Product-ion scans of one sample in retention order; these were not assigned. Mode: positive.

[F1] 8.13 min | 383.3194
M/Z | rel. int.
383.3186 | 100
381.3061 | 12
342.8638 | 5
340.9894 | 21
325.1438 | 19
296.1795 | 11
218.8479 | 21
199.8144 | 5
183.1637 | 28
166.1952 | 5
153.9269 | 5
128.1201 | 22
127.1135 | 47
120.0821 | 5
110.1084 | 31

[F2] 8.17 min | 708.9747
M/Z | rel. int.
708.9670 | 100
706.9975 | 33
706.5093 | 31
705.9681 | 28
686.9579 | 11
647.4271 | 11
623.6469 | 12
588.2516 | 12
487.3589 | 14
477.2043 | 17
374.7344 | 16
362.2527 | 14
293.1995 | 12
286.1691 | 15
257.1839 | 18
228.1615 | 17
205.1408 | 12
190.9903 | 17
177.1142 | 19
147.0314 | 17
117.0914 | 13
81.0445 | 17

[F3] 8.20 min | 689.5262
M/Z | rel. int.
687.9896 | 23
687.4619 | 35
686.9515 | 64
686.4489 | 100
685.9440 | 14
678.1546 | 17
632.6479 | 17
547.3609 | 11
468.1169 | 15
439.3272 | 11
423.2983 | 12
386.2641 | 11
381.2620 | 11
288.0352 | 12
234.0266 | 20
233.1696 | 27
175.1367 | 11
157.1250 | 26
103.0876 | 15
99.0700 | 14
89.0621 | 11
81.0346 | 11

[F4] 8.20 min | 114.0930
M/Z | rel. int.
114.0908 | 100
102.1881 | 5

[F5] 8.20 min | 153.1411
M/Z | rel. int.
124.0885 | 100
113.1124 | 46
111.0685 | 55

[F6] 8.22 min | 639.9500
M/Z | rel. int.
639.9459 | 100
637.4594 | 11
632.4479 | 11
631.4329 | 13
613.3430 | 10
601.4775 | 16
588.3771 | 10
571.4148 | 10
544.0699 | 10
525.2872 | 10
499.3669 | 10
419.2328 | 14
408.2453 | 10
377.2127 | 22
292.2323 | 9
271.2586 | 10
254.1431 | 10
241.0045 | 9
177.1139 | 42
144.0780 | 10
133.0862 | 17
99.1140 | 11

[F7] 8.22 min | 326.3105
M/Z | rel. int.
324.3268 | 8
286.2796 | 21
285.3204 | 10
285.2813 | 100
284.2909 | 9
268.2672 | 16
267.2679 | 32
261.8924 | 17
249.2568 | 12
187.1731 | 7
177.1686 | 6
157.1039 | 7
153.1656 | 9
129.0747 | 9
121.0986 | 8
103.0760 | 11
100.1227 | 8
99.1126 | 10

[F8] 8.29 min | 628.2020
M/Z | rel. int.
626.4487 | 21
626.4134 | 29
598.8870 | 15
598.3980 | 19
580.4030 | 16
569.8838 | 20
396.1066 | 15
373.0896 | 16
372.1055 | 37
371.1006 | 100
356.0772 | 22
355.0697 | 62
349.2528 | 14
319.2559 | 26
299.0588 | 23
281.0530 | 31
261.2219 | 64
225.0400 | 18
207.0359 | 13
204.1451 | 19
175.1339 | 14
101.0586 | 23

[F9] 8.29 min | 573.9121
M/Z | rel. int.
573.9053 | 100
572.0291 | 52
571.4449 | 59
569.3124 | 88
507.2837 | 60
455.1811 | 61
421.2410 | 51
419.2611 | 54
387.2819 | 47
380.2901 | 59
377.2252 | 71
257.2415 | 57
235.1605 | 71
229.2175 | 52
199.1387 | 66
183.2175 | 80
175.1322 | 72
166.0918 | 43
140.0850 | 49
113.1356 | 62
101.0716 | 49
89.0592 | 58

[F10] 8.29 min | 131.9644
M/Z | rel. int.
131.9613 | 55
121.9679 | 100
86.0078 | 4

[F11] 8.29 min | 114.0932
M/Z | rel. int.
114.0904 | 100
113.0751 | 35

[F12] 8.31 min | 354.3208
M/Z | rel. int.
354.3188 | 100
352.3622 | 3
336.3080 | 3
332.3073 | 12
331.3032 | 43
331.2644 | 2
314.2957 | 2
313.2961 | 25
311.3015 | 2
295.2861 | 4
294.2867 | 3
254.2907 | 2
190.9059 | 2
181.0589 | 2
147.1036 | 2
117.0746 | 3
115.0962 | 3
115.0610 | 3
113.0845 | 5
111.0612 | 2
99.0628 | 7
98.9837 | 2

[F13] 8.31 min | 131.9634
M/Z | rel. int.
131.9630 | 71
121.9675 | 100
103.9584 | 13

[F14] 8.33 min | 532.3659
M/Z | rel. int.
529.5327 | 33
529.3575 | 45
525.2896 | 31
522.8753 | 43
521.3782 | 41
516.4161 | 33
499.3466 | 30
491.7967 | 28
465.2696 | 55
437.2672 | 50
436.2093 | 42
377.2172 | 49
336.7476 | 57
310.1877 | 54
253.2946 | 33
214.2179 | 41
194.9985 | 33
177.1147 | 47
133.0825 | 50
117.0871 | 41
101.0598 | 41
89.0630 | 100

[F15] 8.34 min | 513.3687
M/Z | rel. int.
510.8521 | 49
510.3486 | 100
371.2358 | 43
347.2840 | 42
313.1994 | 33
303.1875 | 32
278.2083 | 41
272.1921 | 38
250.1999 | 30
231.1955 | 52
228.1210 | 38
214.1521 | 70
173.1545 | 81
133.1048 | 50
133.0856 | 58
131.0744 | 41
124.0804 | 54
115.1116 | 65
109.1054 | 31
100.0739 | 34
89.0573 | 38
81.0320 | 39

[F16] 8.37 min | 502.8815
M/Z | rel. int.
501.3704 | 33
501.3226 | 28
463.3428 | 27
407.2974 | 24
271.2578 | 34
234.1853 | 34
233.1801 | 33
216.1205 | 35
184.8816 | 29
177.1090 | 22
175.1274 | 38
173.1480 | 23
169.1957 | 27
157.1390 | 46
149.1193 | 26
149.0240 | 35
139.0053 | 23
122.0180 | 41
117.0911 | 100
115.1152 | 38
110.0848 | 32
101.1037 | 36

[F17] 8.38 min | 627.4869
M/Z | rel. int.
627.4839 | 18
515.2841 | 6
493.3820 | 7
377.2916 | 10
361.3141 | 11
360.0290 | 7
320.2710 | 17
319.2637 | 100
309.2053 | 11
274.7931 | 7
262.2279 | 40
261.2207 | 98
235.1716 | 7
223.0571 | 7
193.1232 | 23
191.0066 | 6
175.1321 | 8
175.1093 | 13
145.1518 | 6
127.1456 | 11
117.0907 | 19
115.0747 | 7

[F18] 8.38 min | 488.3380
M/Z | rel. int.
488.3313 | 100
481.2575 | 12
455.0392 | 12
441.2702 | 9
440.8608 | 17
389.2565 | 11
369.1413 | 8
351.7083 | 15
297.8235 | 11
293.1908 | 18
284.8268 | 10
265.2626 | 18
256.9844 | 16
254.8293 | 9
239.1546 | 19
228.1235 | 12
177.1127 | 37
166.0846 | 19
141.1674 | 14
133.0793 | 17
87.0477 | 25
80.9489 | 17

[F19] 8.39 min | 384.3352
M/Z | rel. int.
382.4427 | 63
382.3418 | 49
314.9961 | 79
288.8635 | 22
281.1021 | 21
266.1631 | 84
233.2272 | 84
228.1082 | 15
183.0753 | 72
122.0942 | 100

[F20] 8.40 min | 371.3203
M/Z | rel. int.
369.3577 | 3
369.2944 | 8
355.0586 | 6
330.9362 | 5
313.3026 | 5
288.1100 | 10
260.1878 | 10
259.1857 | 14
256.7841 | 7
254.0663 | 10
241.9888 | 4
241.1798 | 11
185.0968 | 6
147.0644 | 60
131.0620 | 4
130.0396 | 8
129.0808 | 9
129.0560 | 100
128.8656 | 8
111.0439 | 20
101.0624 | 19

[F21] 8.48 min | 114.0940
M/Z | rel. int.
114.0916 | 100
89.4457 | 3

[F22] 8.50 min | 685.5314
M/Z | rel. int.
668.5400 | 11
422.9637 | 14
402.0030 | 12
377.2973 | 25
319.2645 | 48
309.2009 | 12
292.0602 | 15
262.2260 | 22
261.2212 | 100
256.8104 | 10
252.1739 | 12
251.1705 | 17
233.1726 | 14
193.1251 | 16
191.1447 | 13
177.1138 | 13
175.1275 | 11
175.1152 | 12
163.9074 | 11
133.0919 | 13
117.0858 | 13
101.0581 | 10

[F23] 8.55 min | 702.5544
M/Z | rel. int.
702.5488 | 100
701.0020 | 13
700.8300 | 9
699.4847 | 9
685.5451 | 14
649.3916 | 10
503.9338 | 10
493.3862 | 9
468.9764 | 10
378.3053 | 9
377.3020 | 9
322.1821 | 10
319.2597 | 34
262.2211 | 15
261.2233 | 85
250.0950 | 8
175.1108 | 12
163.1131 | 12
135.0830 | 10
117.0884 | 9
115.0748 | 14
89.0583 | 9

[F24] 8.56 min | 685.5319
M/Z | rel. int.
685.5286 | 24
493.3809 | 8
377.2998 | 7
349.2581 | 7
320.2661 | 16
319.2642 | 82
310.2011 | 8
309.2065 | 15
303.2679 | 8
301.2527 | 10
291.2163 | 11
272.2009 | 8
262.2277 | 11
261.2216 | 100
251.1911 | 8
251.1624 | 7
233.1710 | 11
177.1241 | 12
175.1333 | 14
163.1116 | 15
117.0918 | 9
101.0631 | 7

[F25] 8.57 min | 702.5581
M/Z | rel. int.
700.9820 | 15
700.8304 | 15
699.9551 | 13
685.5354 | 19
604.9149 | 14
582.3941 | 11
447.1167 | 11
377.3261 | 16
377.2993 | 11
369.2198 | 14
367.2786 | 11
364.0014 | 11
319.2542 | 16
262.2260 | 22
261.2215 | 100
230.0978 | 10
214.1270 | 10
179.1195 | 12
177.1144 | 11
169.1022 | 11
131.0711 | 13
127.1424 | 13

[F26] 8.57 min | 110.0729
M/Z | rel. int.
110.0745 | 100
98.0945 | 7

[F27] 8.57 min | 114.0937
M/Z | rel. int.
114.1186 | 5
114.0938 | 100
114.0647 | 27
113.9620 | 19
113.0737 | 25

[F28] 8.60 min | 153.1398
M/Z | rel. int.
153.1404 | 100
153.0814 | 34
153.0600 | 12
152.8490 | 3
152.1238 | 18
152.0854 | 25

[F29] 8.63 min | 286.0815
M/Z | rel. int.
284.2963 | 22
271.0912 | 12
260.0876 | 10
229.1260 | 25
228.1201 | 100
211.0984 | 10
124.0881 | 13
82.9454 | 15
80.9504 | 11

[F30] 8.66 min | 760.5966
M/Z | rel. int.
758.5059 | 62
758.0075 | 76
757.5304 | 47
756.5084 | 45
671.9956 | 44
641.4594 | 37
561.4139 | 47
471.3273 | 43
433.2663 | 37
410.1664 | 35
387.2332 | 31
377.2820 | 43
341.2033 | 41
331.1646 | 36
262.2213 | 42
261.2163 | 100
228.1037 | 34
221.1505 | 46
191.1242 | 39
184.8905 | 31
157.1243 | 45
149.0954 | 40

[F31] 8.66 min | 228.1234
M/Z | rel. int.
228.1208 | 100
211.1158 | 7
185.0970 | 6

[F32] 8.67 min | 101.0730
M/Z | rel. int.
101.0734 | 100
100.1149 | 29

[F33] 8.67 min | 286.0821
M/Z | rel. int.
284.2972 | 11
248.2067 | 4
229.2387 | 9
229.1430 | 8
229.1166 | 5
228.1198 | 100
219.0280 | 11
200.0806 | 10
165.1145 | 9
147.1183 | 12
82.9466 | 11
80.9522 | 6

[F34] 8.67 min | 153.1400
M/Z | rel. int.
153.1426 | 100
134.0634 | 10
110.0780 | 3

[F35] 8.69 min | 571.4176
M/Z | rel. int.
498.3507 | 14
487.3119 | 18
387.2687 | 15
371.2452 | 14
348.2881 | 15
347.2840 | 20
315.8629 | 14
289.2368 | 24
272.1955 | 44
234.1715 | 17
231.1975 | 35
228.1259 | 25
215.1592 | 15
175.1567 | 15
174.1558 | 41
173.1543 | 100
124.0878 | 16
117.0930 | 23
116.1187 | 27
115.1137 | 94
101.0929 | 15
81.0320 | 27

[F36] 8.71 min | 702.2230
M/Z | rel. int.
446.1226 | 35
445.1201 | 53
430.0964 | 13
429.0900 | 41
373.0992 | 13
372.0961 | 21
371.1022 | 100
359.0273 | 29
357.0652 | 12
356.0717 | 19
355.0712 | 74
342.0168 | 21
341.0187 | 33
301.0571 | 14
299.0621 | 26
297.0843 | 22
285.0079 | 22
281.0525 | 38
266.9976 | 24
224.0655 | 17
223.0651 | 61
207.0270 | 21

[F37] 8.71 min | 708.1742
M/Z | rel. int.
708.1741 | 100
706.4876 | 13
706.4438 | 7
677.4606 | 5
624.1867 | 5
452.3103 | 5
448.1171 | 8
447.1291 | 6
374.1007 | 5
373.1008 | 15
371.1063 | 10
357.0672 | 6
301.0600 | 6
299.0912 | 6
281.0577 | 5
274.2017 | 6
249.0796 | 6
229.1442 | 5
226.0607 | 6
225.0348 | 5
206.1451 | 5
117.0935 | 6

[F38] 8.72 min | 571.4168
M/Z | rel. int.
485.3531 | 13
429.2782 | 10
427.2978 | 13
348.2837 | 11
347.2838 | 30
301.2103 | 9
289.2409 | 22
272.1907 | 9
251.1841 | 9
243.1720 | 8
233.1740 | 12
231.1950 | 20
228.1161 | 10
214.1557 | 27
197.2272 | 10
175.1354 | 12
174.1556 | 13
173.1521 | 100
117.0923 | 28
115.1121 | 37
101.0945 | 14
81.0326 | 19

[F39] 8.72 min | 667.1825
M/Z | rel. int.
645.5735 | 17
625.5645 | 16
611.9887 | 15
582.4100 | 24
445.1148 | 16
433.1009 | 14
431.0870 | 28
430.0880 | 36
429.0867 | 100
396.3105 | 17
360.0244 | 20
359.0259 | 32
355.0633 | 34
342.0111 | 16
341.0099 | 35
299.0669 | 16
281.0481 | 19
264.1838 | 16
239.0944 | 26
228.1158 | 32
157.1245 | 15
147.0609 | 20

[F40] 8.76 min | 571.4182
M/Z | rel. int.
559.3876 | 25
429.2870 | 21
407.3045 | 21
400.8961 | 20
371.2367 | 23
347.2795 | 26
330.2301 | 29
272.1922 | 26
244.1693 | 23
234.1566 | 21
228.1227 | 23
214.1567 | 26
200.0891 | 22
173.1549 | 100
154.0982 | 28
153.0762 | 31
152.0772 | 20
117.0889 | 39
116.1171 | 23
115.1129 | 65
82.0342 | 27
80.9468 | 25

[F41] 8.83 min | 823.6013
M/Z | rel. int.
823.5950 | 100
821.6270 | 7
821.5854 | 7
820.6486 | 6
819.6335 | 4
819.6124 | 3
735.4887 | 4
621.1000 | 4
617.4109 | 4
566.3796 | 3
559.5084 | 10
462.1189 | 3
445.2693 | 4
422.3704 | 3
381.1556 | 3
363.0000 | 4
321.0958 | 3
283.1846 | 3
264.2733 | 4
228.1164 | 4
175.1317 | 4
117.0992 | 4

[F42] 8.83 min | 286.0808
M/Z | rel. int.
284.2884 | 7
284.2645 | 8
243.8771 | 7
241.2943 | 6
229.1254 | 29
228.1217 | 100
195.1367 | 12
180.8479 | 3
162.9108 | 7
80.9488 | 36

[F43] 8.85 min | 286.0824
M/Z | rel. int.
284.3243 | 14
284.2992 | 21
284.2480 | 11
242.1019 | 14
229.2054 | 20
229.1343 | 4
228.1748 | 17
228.1240 | 100
80.9477 | 16

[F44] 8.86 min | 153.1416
M/Z | rel. int.
153.1399 | 100
124.0852 | 10
122.1294 | 3
109.0997 | 11

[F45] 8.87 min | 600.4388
M/Z | rel. int.
430.2669 | 38
429.2755 | 38
371.2398 | 51
347.2843 | 47
320.2632 | 40
289.2352 | 52
272.1988 | 56
256.1549 | 38
255.1628 | 38
243.1754 | 39
233.1737 | 47
228.1278 | 44
214.1548 | 77
213.0062 | 58
193.1481 | 39
179.0066 | 50
175.1594 | 37
173.1530 | 100
123.0907 | 43
117.0946 | 54
115.1332 | 36
115.1130 | 88

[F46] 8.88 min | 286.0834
M/Z | rel. int.
243.1738 | 17
229.1219 | 36
228.1202 | 100
184.9769 | 19
118.9586 | 15

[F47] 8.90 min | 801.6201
M/Z | rel. int.
611.9293 | 18
557.3777 | 14
494.3901 | 16
493.3813 | 13
377.3012 | 16
349.2702 | 20
319.2647 | 39
310.2133 | 17
309.2018 | 22
297.2375 | 13
287.8699 | 12
262.2339 | 25
261.2213 | 100
251.1660 | 13
248.2043 | 14
233.1754 | 17
193.1226 | 23
189.1145 | 12
175.1338 | 27
133.0840 | 14
127.1564 | 15
85.1025 | 13

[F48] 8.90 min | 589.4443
M/Z | rel. int.
587.5470 | 16
550.9922 | 10
427.3311 | 11
413.1675 | 12
349.2559 | 18
339.1970 | 10
306.2386 | 10
291.2093 | 11
289.2395 | 10
234.1732 | 11
233.1745 | 42
231.1994 | 13
176.1501 | 12
175.1530 | 14
175.1299 | 34
173.1520 | 50
173.1221 | 13
117.0898 | 100
115.1109 | 26
115.0792 | 12
101.0657 | 11
100.0718 | 11

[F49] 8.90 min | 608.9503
M/Z | rel. int.
600.9517 | 30
574.3536 | 35
565.5602 | 36
550.9132 | 30
537.5588 | 25
429.3011 | 42
369.3063 | 48
359.7527 | 26
347.2848 | 28
331.2153 | 25
329.1885 | 31
310.3109 | 35
280.6974 | 50
255.2298 | 30
255.1662 | 25
243.1744 | 100
229.1234 | 55
228.1272 | 58
216.9805 | 30
173.1541 | 85
117.0895 | 31
101.0975 | 36

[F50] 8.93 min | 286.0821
M/Z | rel. int.
286.0785 | 12
249.2569 | 5
245.8830 | 11
241.0636 | 11
228.1220 | 100
226.2206 | 10
219.9405 | 3
130.0859 | 11
80.9491 | 35

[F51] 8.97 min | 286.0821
M/Z | rel. int.
284.3376 | 11
284.2914 | 12
245.0800 | 9
241.1587 | 14
230.8823 | 13
230.1215 | 9
228.1226 | 100
186.9989 | 13
169.1264 | 7
80.9510 | 7

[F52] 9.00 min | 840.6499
M/Z | rel. int.
838.5956 | 45
837.6115 | 53
803.2994 | 14
787.0499 | 20
692.4584 | 16
645.4209 | 26
585.4827 | 17
513.3705 | 16
493.0482 | 21
489.1887 | 16
478.9943 | 14
407.3009 | 16
374.7679 | 16
359.0564 | 13
313.2104 | 20
256.8287 | 27
245.0802 | 21
228.1992 | 36
228.1257 | 24
227.2016 | 100
220.2117 | 14
158.1011 | 30

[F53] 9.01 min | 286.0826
M/Z | rel. int.
284.2855 | 11
284.2368 | 8
271.1901 | 12
268.9097 | 5
255.1207 | 5
229.1270 | 23
228.2825 | 5
228.1197 | 100
227.1195 | 5
80.9487 | 10

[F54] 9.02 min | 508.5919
M/Z | rel. int.
471.3320 | 50
421.0356 | 100
300.0243 | 38
286.0782 | 38
271.3158 | 63
268.2986 | 75
256.3017 | 52
256.2537 | 68
228.0602 | 69
220.0467 | 65
85.0995 | 30

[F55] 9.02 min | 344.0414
M/Z | rel. int.
342.2709 | 20
311.3858 | 5
296.1133 | 5
266.2557 | 15
228.1196 | 100
122.8788 | 5
99.0433 | 19
80.9480 | 22

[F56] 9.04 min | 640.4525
M/Z | rel. int.
640.4475 | 100
638.4643 | 18
637.9550 | 3
623.3947 | 4
604.8442 | 3
601.4759 | 3
596.0284 | 3
538.3326 | 3
479.3794 | 3
391.3132 | 4
289.2266 | 3
285.2699 | 3
260.0844 | 5
228.0593 | 3
197.1136 | 4
175.1565 | 3
174.1570 | 4
173.1528 | 6
134.0936 | 5
115.0753 | 4
111.0543 | 3
90.9744 | 4

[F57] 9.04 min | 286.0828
M/Z | rel. int.
284.2952 | 14
256.1686 | 8
232.8566 | 8
229.1219 | 18
228.1200 | 100
217.8863 | 6
96.0515 | 9

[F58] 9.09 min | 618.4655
M/Z | rel. int.
607.9437 | 19
559.5057 | 15
558.0474 | 14
540.0184 | 27
437.9895 | 11
349.2794 | 28
349.2500 | 19
301.7143 | 12
291.2219 | 19
282.1065 | 13
270.9883 | 12
234.1826 | 14
233.1721 | 28
231.1614 | 15
227.9126 | 12
175.1311 | 56
173.1534 | 59
156.1408 | 17
117.0913 | 100
116.1174 | 16
115.1136 | 38
105.0511 | 15

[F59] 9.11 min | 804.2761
M/Z | rel. int.
801.5917 | 50
758.5331 | 65
647.4888 | 46
640.4466 | 53
611.5530 | 46
595.8426 | 68
524.3788 | 50
505.1225 | 50
503.1068 | 100
448.1118 | 47
389.1205 | 74
349.2016 | 57
339.0981 | 48
331.2190 | 51
288.1939 | 61
229.1190 | 46
225.8856 | 50
174.1565 | 60
168.0782 | 53
125.1292 | 46
101.0570 | 49
87.0392 | 83

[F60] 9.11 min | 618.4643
M/Z | rel. int.
561.4828 | 11
560.5032 | 13
524.8674 | 11
477.9707 | 13
433.2716 | 10
425.9971 | 10
411.2291 | 13
349.3087 | 11
349.2449 | 14
267.9467 | 12
233.1782 | 23
231.1937 | 26
228.9204 | 15
228.1528 | 16
175.1330 | 81
173.1561 | 37
159.1410 | 13
156.1323 | 15
117.0922 | 66
115.1126 | 100
115.0780 | 11
102.1039 | 19

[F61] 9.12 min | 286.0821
M/Z | rel. int.
286.0832 | 14
284.3243 | 11
284.2905 | 15
248.8226 | 3
229.1240 | 22
228.1215 | 100
186.1051 | 14
155.0251 | 9
113.1080 | 9
80.9504 | 9

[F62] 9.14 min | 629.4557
M/Z | rel. int.
617.4031 | 16
561.3865 | 12
548.3580 | 13
481.4091 | 12
429.2794 | 15
369.2600 | 27
311.2406 | 15
272.1916 | 40
243.1727 | 28
234.0057 | 12
233.1767 | 13
231.1989 | 27
226.0990 | 12
214.1594 | 13
213.1832 | 12
209.0566 | 26
207.0323 | 11
206.1398 | 16
186.1389 | 18
173.1557 | 100
139.0397 | 12
115.1094 | 23

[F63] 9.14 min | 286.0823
M/Z | rel. int.
284.2931 | 9
282.7052 | 4
260.8855 | 10
247.0506 | 11
244.8853 | 5
241.0670 | 18
229.1262 | 21
228.1207 | 100
158.1060 | 4
80.9484 | 18

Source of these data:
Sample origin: Homo sapiens
Mass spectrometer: maXis
Preparation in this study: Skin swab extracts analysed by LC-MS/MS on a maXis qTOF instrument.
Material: skin swab extract
Project: skin swabs
